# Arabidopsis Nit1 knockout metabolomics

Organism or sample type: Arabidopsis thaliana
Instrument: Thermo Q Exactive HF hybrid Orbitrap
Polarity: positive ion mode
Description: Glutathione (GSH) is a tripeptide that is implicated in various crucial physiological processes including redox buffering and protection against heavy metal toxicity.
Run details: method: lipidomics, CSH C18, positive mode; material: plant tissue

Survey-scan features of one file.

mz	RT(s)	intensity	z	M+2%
214.102	6	8.7e5	-	-
202.126	22	4.5e6	-	-
438.056	22	1.7e6	-	-
436.143	22	1.1e6	-	-
212.059	23	5.8e6	1	-
194.085	23	4.9e6	-	-
149.023	23	3.9e6	-	-
237.069	23	3.9e6	-	-
611.161	23	3.1e6	1	-
175.108	23	3.0e6	-	-
258.110	23	2.6e6	-	-
236.168	23	2.5e6	-	-
400.146	23	2.2e6	-	-
625.176	23	1.9e6	-	-
166.053	23	1.4e6	-	-
207.059	23	1.3e6	-	-
287.055	23	5.5e5	-	-
332.134	23	4.7e6	-	-
381.080	23	4.0e6	1	-
257.117	23	3.9e6	-	-
299.116	23	3.0e6	-	-
360.150	23	3.0e6	-	-
213.090	23	2.2e6	-	-
591.148	23	2.1e6	-	-
337.089	23	2.1e6	-	-
433.113	23	2.0e6	1	-
358.113	23	2.0e6	-	-
158.081	23	1.9e6	-	-
283.132	23	1.6e6	-	-
268.104	23	1.5e6	-	-
163.075	23	1.4e6	-	-
236.132	23	1.1e6	-	-
293.064	23	1.1e6	-	-
337.161	23	9.7e5	-	-
250.015	23	9.5e5	-	-
373.128	23	8.3e5	-	-
320.134	23	8.1e5	-	-
487.192	23	7.8e5	-	-
570.219	23	7.1e5	-	-
145.050	23	6.5e5	-	-
610.214	23	6.3e5	-	-
352.150	23	5.7e5	-	-
649.118	23	5.6e5	-	-
337.072	24	5.5e6	1	14
404.155	24	4.7e6	1	-
219.027	24	4.5e6	-	-
360.165	24	4.5e6	1	-
185.032	24	4.4e6	-	-
411.105	24	4.2e6	1	-
808.303	24	3.2e6	1	-
180.087	24	3.1e6	-	-
409.111	24	3.1e6	1	-
813.258	24	3.1e6	-	-
633.121	24	2.9e6	-	-
535.181	24	2.5e6	1	-
193.126	24	1.9e6	-	-
321.095	24	1.8e6	-	-
617.127	24	1.7e6	1	-
319.079	24	1.6e6	-	-
313.032	24	1.4e6	-	-
390.176	24	1.3e6	-	-
302.135	24	1.3e6	-	-
203.053	24	1.2e6	-	-
282.155	24	1.2e6	-	-
249.037	24	1.1e6	-	-
365.121	24	1.1e6	-	-
355.178	24	1.1e6	-	-
198.097	24	1.0e6	-	-
197.063	24	1.0e6	-	-
193.086	24	8.4e5	-	-
540.245	24	7.1e5	-	-
538.229	24	6.9e5	-	-
302.124	24	6.6e5	-	-
377.075	24	5.9e5	-	-
371.074	24	5.6e5	-	-
631.143	24	5.5e6	1	8
143.082	24	4.2e6	-	-
293.182	24	3.4e6	-	-
240.866	24	3.2e6	-	-
393.135	24	2.9e6	1	-
558.282	24	2.7e6	-	-
372.927	24	2.4e6	-	-
256.002	24	2.3e6	-	-
373.080	24	2.2e6	-	-
303.084	24	2.2e6	-	-
362.064	24	1.9e6	1	-
254.161	24	1.9e6	-	-
178.126	24	1.6e6	-	-
291.084	24	1.6e6	-	-
364.083	24	1.3e6	-	-
341.818	24	1.3e6	-	-
338.064	24	1.1e6	-	-
133.061	24	9.9e5	-	-
150.007	24	9.3e5	-	-
150.095	24	9.2e5	-	-
219.134	24	8.9e5	-	-
242.865	24	8.5e5	-	-
561.175	24	8.2e5	-	-
799.221	24	8.1e5	-	-
480.127	24	7.0e5	-	-
169.058	24	6.8e5	-	-
437.078	24	6.7e5	-	-
389.158	24	6.6e5	-	-
365.067	24	6.5e5	-	-
356.954	24	6.5e5	-	-
559.158	24	5.8e5	-	-
317.115	24	5.4e6	-	-
252.046	24	4.4e6	-	-
206.886	24	4.4e6	-	-
223.876	24	3.8e6	-	-
274.874	24	3.3e6	-	-
222.988	24	2.6e6	-	-
307.838	24	2.5e6	-	-
307.177	24	2.4e6	-	-
230.098	24	2.3e6	-	-
145.145	24	2.1e6	-	-
538.133	24	2.0e6	1	-
273.973	24	1.9e6	-	-
379.043	24	1.7e6	-	-
174.035	24	1.6e6	-	-
141.913	24	1.4e6	-	-
190.912	24	1.4e6	-	-
324.828	24	1.1e6	-	-
208.973	24	9.1e5	-	-
150.078	24	8.2e5	-	-
416.999	24	8.0e5	-	-
159.124	24	7.1e5	-	-
554.991	24	6.7e5	-	-
290.847	25	5.8e6	-	-
132.126	25	2.7e6	-	-
132.102	25	2.4e6	-	-
188.176	25	2.1e6	-	-
202.030	25	1.7e6	-	-
129.037	25	1.3e6	-	-
236.905	25	1.2e6	-	-
291.182	25	1.2e6	-	-
130.098	25	1.1e6	-	-
156.042	25	1.1e6	-	-
213.075	25	1.0e6	-	-
241.155	25	7.9e5	-	-
310.165	25	6.8e5	-	-
339.085	25	5.8e5	-	-
148.114	25	2.4e6	-	-
233.132	25	1.6e6	-	-
189.053	25	1.2e6	-	-
147.047	25	1.2e6	-	-
164.074	25	9.1e5	-	-
233.079	25	8.1e5	-	-
189.160	25	7.4e5	-	-
258.074	25	6.6e5	-	-
147.118	25	6.5e5	-	-
166.086	25	4.8e6	1	-
198.035	25	3.5e6	-	-
151.035	25	2.6e6	1	21
170.004	25	2.1e6	-	-
220.118	25	2.0e6	-	-
132.048	25	1.7e6	-	-
205.097	25	1.3e6	-	-
168.046	25	1.3e6	-	-
170.066	25	1.1e6	-	-
305.100	25	1.1e6	-	-
136.062	25	9.8e5	-	-
139.050	25	7.5e5	-	-
188.071	25	6.5e5	-	-
191.121	26	3.3e6	1	-
147.063	26	1.3e6	-	-
275.043	26	9.9e5	-	-
229.038	26	9.9e5	-	-
277.032	26	1.5e6	-	-
162.055	26	1.2e6	-	-
200.074	26	8.5e5	-	-
259.048	27	4.3e6	1	-
808.303	27	4.1e6	1	-
392.075	27	3.5e6	1	-
369.118	27	3.5e6	1	-
344.053	27	1.6e6	-	-
130.065	27	1.6e6	-	-
427.173	27	1.5e6	-	-
564.222	27	1.5e6	1	-
406.244	27	1.1e6	1	-
439.136	27	1.1e6	-	-
226.066	27	1.0e6	-	-
387.142	27	1.0e6	-	-
349.126	27	1.0e6	-	-
371.147	27	8.2e5	-	-
418.208	27	6.9e5	-	-
437.121	27	6.6e5	-	-
233.168	27	6.4e5	-	-
501.119	27	6.2e5	-	-
483.108	27	6.1e5	-	-
303.134	27	6.0e5	-	-
338.124	27	6.0e5	-	-
323.053	27	5.9e5	-	-
221.092	27	5.7e6	1	-
191.143	27	4.8e6	1	-
559.288	27	4.6e6	1	-
829.233	27	4.2e6	1	-
335.160	27	4.0e6	-	-
174.095	27	3.8e6	-	-
575.176	27	3.7e6	1	-
